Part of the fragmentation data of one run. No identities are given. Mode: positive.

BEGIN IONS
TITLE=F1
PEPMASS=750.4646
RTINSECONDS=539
750.4651 100
747.9872 10
748.4897 8
149.0956 1
739.9728 1
617.3200 1
557.4196 1
133.0856 1
739.4768 1
513.3934 1
END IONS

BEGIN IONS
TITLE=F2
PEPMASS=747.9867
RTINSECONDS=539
747.9868 100
149.0959 29
745.5131 14
557.4177 13
133.0853 11
144.0765 11
293.1381 10
249.1142 10
739.9717 9
513.3918 9
END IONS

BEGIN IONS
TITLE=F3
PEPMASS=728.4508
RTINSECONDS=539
728.4512 100
725.9745 8
726.4744 6
149.0955 2
717.4624 1
293.1342 1
557.4135 1
513.3939 1
144.0784 1
725.4872 1
END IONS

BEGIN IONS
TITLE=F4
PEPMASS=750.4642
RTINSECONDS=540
750.4642 100
747.9870 12
748.4883 10
739.4744 1
149.0952 1
739.9758 1
513.3911 1
557.4215 1
740.4727 1
END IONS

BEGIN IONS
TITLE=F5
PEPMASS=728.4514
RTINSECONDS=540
728.4512 100
725.9744 6
726.4741 5
149.0957 2
717.4605 1
513.3932 1
717.9664 1
249.1113 1
557.4189 1
133.0859 1
END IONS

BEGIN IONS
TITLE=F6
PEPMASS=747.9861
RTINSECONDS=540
747.9877 100
149.0954 21
557.4189 14
133.0852 12
513.3902 11
739.4752 10
177.1112 9
249.1106 9
739.9724 9
617.3193 8
END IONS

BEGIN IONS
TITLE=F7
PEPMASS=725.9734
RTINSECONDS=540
725.9742 100
149.0957 27
717.4620 13
293.1372 11
133.0845 11
166.0888 11
513.3926 10
717.9678 10
557.4221 9
699.3741 8
END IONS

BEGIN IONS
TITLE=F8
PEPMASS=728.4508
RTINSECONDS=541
728.4510 100
725.9727 9
726.4744 8
149.0959 1
717.4561 1
717.9617 1
513.3948 1
249.1111 1
718.4630 1
557.4211 1
END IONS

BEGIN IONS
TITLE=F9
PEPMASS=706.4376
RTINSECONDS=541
706.4378 100
703.9601 6
704.4631 6
149.0957 2
695.4513 1
513.3907 1
249.1118 1
133.0867 1
177.1094 1
695.9447 1
END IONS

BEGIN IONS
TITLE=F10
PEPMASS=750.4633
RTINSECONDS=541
750.4644 100
748.4893 9
747.9868 8
149.0959 2
739.4820 1
617.3173 1
739.9694 1
177.1115 1
166.0901 1
144.0751 1
END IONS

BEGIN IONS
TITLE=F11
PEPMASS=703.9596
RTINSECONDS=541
703.9604 100
149.0959 43
695.9512 18
695.4451 16
513.3956 15
133.0856 15
249.1102 14
293.1364 14
696.4525 11
701.4877 10
END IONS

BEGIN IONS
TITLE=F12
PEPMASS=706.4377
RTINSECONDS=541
706.4382 100
703.9611 9
704.4617 7
695.4464 1
695.9468 1
149.0963 1
513.3940 1
293.1379 1
557.4178 1
END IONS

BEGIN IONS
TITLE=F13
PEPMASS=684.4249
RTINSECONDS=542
684.4254 100
681.9465 5
682.4507 4
149.0959 2
673.9442 1
513.3926 1
673.4344 1
293.1350 1
89.0596 1
133.0852 1
END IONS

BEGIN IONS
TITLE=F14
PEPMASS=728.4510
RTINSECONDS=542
728.4511 100
725.9747 7
726.4772 7
149.0948 2
293.1367 1
717.4558 1
513.3934 1
557.4163 1
133.0852 1
144.0770 1
END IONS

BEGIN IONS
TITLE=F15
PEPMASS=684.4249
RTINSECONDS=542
684.4249 100
681.9485 7
682.4515 5
673.4321 1
149.0952 1
673.9360 1
293.1389 1
513.3926 1
557.4197 1
458.2403 1
END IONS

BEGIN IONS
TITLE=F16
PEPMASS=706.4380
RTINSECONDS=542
706.4383 100
704.4642 8
703.9606 7
149.0970 2
695.4474 1
513.3922 1
293.1403 1
695.9546 1
133.0840 1
249.1103 1
END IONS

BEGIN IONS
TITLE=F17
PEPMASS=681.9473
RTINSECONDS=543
681.9462 100
149.0953 26
673.4327 24
673.9307 15
513.3939 15
293.1379 13
133.0868 12
144.0754 11
419.2234 10
557.4230 10
END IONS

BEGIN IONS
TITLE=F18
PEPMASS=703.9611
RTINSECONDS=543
703.9587 100
149.0954 25
695.4515 23
249.1141 19
701.4904 18
695.9450 17
557.4191 17
89.0589 14
166.0908 14
293.1391 13
END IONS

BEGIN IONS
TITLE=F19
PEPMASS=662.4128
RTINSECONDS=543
662.4136 100
659.9352 5
660.4370 4
651.4235 1
651.9261 1
513.3926 1
293.1385 1
655.3531 1
652.4243 1
149.0964 1
END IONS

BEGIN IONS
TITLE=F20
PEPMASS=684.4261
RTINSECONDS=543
684.4265 100
681.9491 6
682.4489 4
149.0956 1
673.4363 1
513.3973 1
249.1133 1
133.0851 1
144.0770 1
557.4158 1
END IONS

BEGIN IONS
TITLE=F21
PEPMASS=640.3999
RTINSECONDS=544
640.4006 100
637.9223 2
638.4207 2
629.4103 1
611.3240 1
133.0879 1
149.0939 1
513.3911 1
293.1366 1
232.1295 1
END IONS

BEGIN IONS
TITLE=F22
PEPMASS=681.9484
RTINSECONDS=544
681.9505 100
365.1369 53
673.9436 28
673.4362 27
293.1362 22
679.4642 21
149.0975 20
337.1036 19
513.3969 15
287.1448 14
END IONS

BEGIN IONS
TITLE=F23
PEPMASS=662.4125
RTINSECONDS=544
662.4132 100
659.9356 5
660.4371 4
513.3937 1
651.4156 1
651.9238 1
254.1430 1
149.0968 1
249.1103 1
293.1362 1
END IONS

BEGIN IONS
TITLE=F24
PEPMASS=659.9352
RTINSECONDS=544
659.9393 100
401.2283 33
651.4182 28
657.4742 28
149.0969 23
651.9262 17
513.3922 17
249.1139 16
293.1404 14
375.2062 10
END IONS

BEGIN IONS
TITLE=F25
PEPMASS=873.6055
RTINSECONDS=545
873.6046 100
871.6292 7
871.1269 5
679.4669 1
737.5104 1
226.9516 1
869.5956 1
389.2176 1
505.3358 1
871.0279 1
END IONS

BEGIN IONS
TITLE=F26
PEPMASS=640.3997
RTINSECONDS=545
640.4000 100
637.9225 3
638.4225 2
629.4093 1
513.3963 1
629.9113 1
293.1398 1
611.3270 1
149.0960 1
232.1310 1
END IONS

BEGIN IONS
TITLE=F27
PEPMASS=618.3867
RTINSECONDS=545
618.3865 100
615.9053 2
616.4094 1
149.0945 1
293.1396 1
513.3898 1
567.2993 1
249.1164 1
392.2014 1
615.4544 1
END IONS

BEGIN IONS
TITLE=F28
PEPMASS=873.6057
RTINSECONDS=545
873.6038 100
871.1230 5
871.6279 5
563.3809 1
621.4193 1
795.5583 1
313.1996 1
331.2200 1
389.2512 1
117.0904 1
END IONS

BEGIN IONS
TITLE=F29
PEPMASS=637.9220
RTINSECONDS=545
637.9212 100
629.4094 64
226.9510 52
177.1118 48
293.1402 48
149.0952 44
325.1961 43
414.2136 43
144.0764 42
249.1054 41
END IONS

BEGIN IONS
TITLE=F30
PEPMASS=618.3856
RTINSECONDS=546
618.3865 100
616.4134 2
615.9041 1
359.2196 1
615.4625 1
607.3903 1
513.3940 1
607.8976 1
188.1053 1
END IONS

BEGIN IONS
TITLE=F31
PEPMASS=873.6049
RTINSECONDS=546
873.6052 100
871.6289 5
871.1256 4
621.4196 1
447.2931 1
795.5601 1
679.4641 1
389.2500 1
505.3380 1
117.0894 1
END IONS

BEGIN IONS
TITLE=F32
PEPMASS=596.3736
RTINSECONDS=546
596.3734 100
317.1731 10
593.4371 3
226.9528 3
315.1541 2
158.9627 2
184.8850 2
452.2348 2
511.2867 2
90.9743 2
END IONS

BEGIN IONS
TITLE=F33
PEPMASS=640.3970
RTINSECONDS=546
640.3985 100
638.4142 2
325.1964 2
637.9171 2
226.9511 1
294.2407 1
293.1313 1
496.7541 1
149.0967 1
89.0603 1
END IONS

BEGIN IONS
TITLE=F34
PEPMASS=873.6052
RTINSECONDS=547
873.6047 100
871.6284 7
871.1282 5
870.6116 1
679.4536 1
737.5100 1
621.4219 1
505.3329 1
563.3782 1
447.2911 1
END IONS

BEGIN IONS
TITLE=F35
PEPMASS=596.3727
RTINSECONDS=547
596.3737 100
317.1708 15
158.9648 6
226.9512 6
295.1920 5
294.9411 4
345.2010 3
593.4023 3
430.9100 3
370.7016 3
END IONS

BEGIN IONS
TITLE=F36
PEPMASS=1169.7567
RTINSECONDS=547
1169.7520 100
903.4606 3
904.4572 2
226.9524 2
557.4225 2
1165.7881 2
1166.7981 1
639.3572 1
1167.8420 1
284.8134 1
END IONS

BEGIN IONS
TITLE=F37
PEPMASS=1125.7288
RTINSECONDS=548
1125.7279 100
859.4271 4
860.4374 2
1121.7877 1
1122.7804 1
595.3384 1
226.9528 1
557.4218 1
859.3464 1
874.1066 1
END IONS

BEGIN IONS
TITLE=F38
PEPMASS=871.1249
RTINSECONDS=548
871.1257 100
563.3803 30
621.4224 25
447.2879 20
679.4577 18
389.2525 16
738.5035 15
525.3501 15
331.2084 14
117.0888 14
END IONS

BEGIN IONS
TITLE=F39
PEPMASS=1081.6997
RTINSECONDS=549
1081.7006 100
815.4000 5
1077.7400 2
551.3005 2
1079.7645 1
816.4139 1
568.3098 1
1078.7555 1
874.0920 1
419.2266 1
END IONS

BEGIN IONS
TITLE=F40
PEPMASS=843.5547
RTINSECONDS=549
843.5560 100
841.5739 14
821.0546 7
820.5572 6
525.3589 6
841.0770 6
365.1343 4
841.9102 4
841.2277 4
337.1059 4
END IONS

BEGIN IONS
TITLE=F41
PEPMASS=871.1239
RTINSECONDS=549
871.1272 100
505.3327 45
679.4622 32
563.3820 30
621.4208 29
447.2921 24
389.2505 22
737.5024 18
226.9516 15
117.0899 13
END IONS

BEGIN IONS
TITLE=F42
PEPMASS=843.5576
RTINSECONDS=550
843.5571 100
841.5770 11
841.0802 9
821.0538 8
820.5573 6
525.3603 6
87.0438 5
841.9172 4
841.2270 4
526.3627 4
END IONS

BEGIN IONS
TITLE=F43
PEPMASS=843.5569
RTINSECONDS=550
843.5599 100
841.5814 13
820.5533 9
841.0781 9
821.0532 8
821.5567 4
841.9166 4
525.3521 4
841.2335 3
87.0443 2
END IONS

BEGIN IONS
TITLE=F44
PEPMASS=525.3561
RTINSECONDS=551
525.3562 100
243.1363 15
184.8927 6
522.5950 5
523.6002 4
523.3035 4
245.1518 2
218.9199 2
81.0671 2
522.3336 2
END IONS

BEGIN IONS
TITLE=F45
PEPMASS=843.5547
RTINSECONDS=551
843.5568 100
841.5813 12
841.0798 9
820.5555 8
821.0549 4
841.9161 3
527.4050 3
841.2388 3
87.0439 3
821.5551 3
END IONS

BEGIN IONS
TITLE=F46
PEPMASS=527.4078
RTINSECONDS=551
527.4067 100
243.1342 34
525.3563 30
226.9514 7
244.1379 6
252.8792 4
525.2979 3
90.9753 2
320.8621 2
273.1524 2
END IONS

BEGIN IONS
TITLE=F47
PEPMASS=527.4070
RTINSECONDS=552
527.4093 100
243.1354 35
525.3617 21
525.2933 9
226.9539 8
158.9646 6
90.9760 6
320.8578 4
524.3264 4
184.8879 3
END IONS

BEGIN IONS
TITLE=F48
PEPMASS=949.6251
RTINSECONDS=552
949.6273 100
946.6775 8
874.1124 7
945.6703 7
164.9217 5
226.9532 4
947.6451 4
319.1793 3
576.3718 3
184.8946 2
END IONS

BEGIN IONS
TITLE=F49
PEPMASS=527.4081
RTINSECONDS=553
527.4062 100
243.1349 18
525.3550 17
226.9508 9
244.1420 4
524.3176 4
524.8349 3
388.8544 3
190.8967 3
524.3613 2
END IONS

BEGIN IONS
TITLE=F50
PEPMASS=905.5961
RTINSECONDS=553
905.5966 100
902.6255 58
903.1276 54
903.6282 32
873.6013 19
874.1083 16
901.6152 12
874.6063 10
902.1069 9
880.6134 3
END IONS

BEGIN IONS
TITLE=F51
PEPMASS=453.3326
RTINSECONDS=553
453.3318 100
187.0359 58
184.8879 7
188.0435 7
90.9781 5
284.9033 4
284.8120 4
218.9202 4
405.6693 3
205.0451 3
END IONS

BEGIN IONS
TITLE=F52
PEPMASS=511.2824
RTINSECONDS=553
142.9379 100
511.2884 25
160.9500 17
144.9349 9
144.8344 4
445.3718 4
300.8732 3
509.3802 3
467.2788 3
214.2502 3
END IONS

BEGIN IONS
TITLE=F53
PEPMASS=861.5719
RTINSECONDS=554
861.5710 100
858.5846 36
859.0866 23
859.5787 19
857.5661 7
175.1312 6
545.4145 5
117.0909 5
302.2097 4
857.6645 4
END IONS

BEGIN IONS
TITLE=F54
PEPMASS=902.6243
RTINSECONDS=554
902.6223 100
874.1058 7
900.6741 7
899.6686 6
900.1406 5
873.6013 5
900.6087 4
899.6023 4
900.5840 3
226.9536 3
END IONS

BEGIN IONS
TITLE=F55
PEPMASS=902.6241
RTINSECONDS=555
902.6262 100
900.6445 7
900.1460 6
899.6779 3
873.6080 3
899.6064 2
117.0895 2
874.0921 2
226.9514 2
880.6093 2
END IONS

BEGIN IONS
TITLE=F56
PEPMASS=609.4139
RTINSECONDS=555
609.4121 100
327.1946 8
607.4562 6
606.4277 4
273.1879 4
81.0316 3
545.4206 3
247.8310 3
252.8802 3
590.0623 3
END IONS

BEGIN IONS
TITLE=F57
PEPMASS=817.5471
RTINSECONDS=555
817.5442 100
815.0410 40
814.5356 37
815.5598 20
816.0467 16
748.5654 8
337.1038 6
749.5794 5
764.5146 5
164.9186 5
END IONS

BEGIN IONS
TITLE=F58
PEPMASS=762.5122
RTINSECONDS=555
762.5149 100
759.5319 14
101.0720 13
760.5235 10
739.5074 8
305.8721 7
226.9536 7
760.0473 6
337.0989 6
759.5941 6
END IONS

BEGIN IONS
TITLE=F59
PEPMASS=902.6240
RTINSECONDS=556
902.6227 100
900.6528 7
900.1463 4
899.6063 3
226.9505 3
899.6586 2
874.1007 2
587.5524 2
873.6258 1
900.3146 1
END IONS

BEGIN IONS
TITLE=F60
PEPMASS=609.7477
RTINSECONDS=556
609.7484 100
117.0901 3
327.1929 3
606.4694 3
157.1023 2
233.1700 2
244.1672 2
608.0717 1
313.1942 1
337.1059 1
END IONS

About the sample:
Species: Homo sapiens
Acquired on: maXis
Sample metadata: material: feces
Dataset: Danone fermentation study
Repository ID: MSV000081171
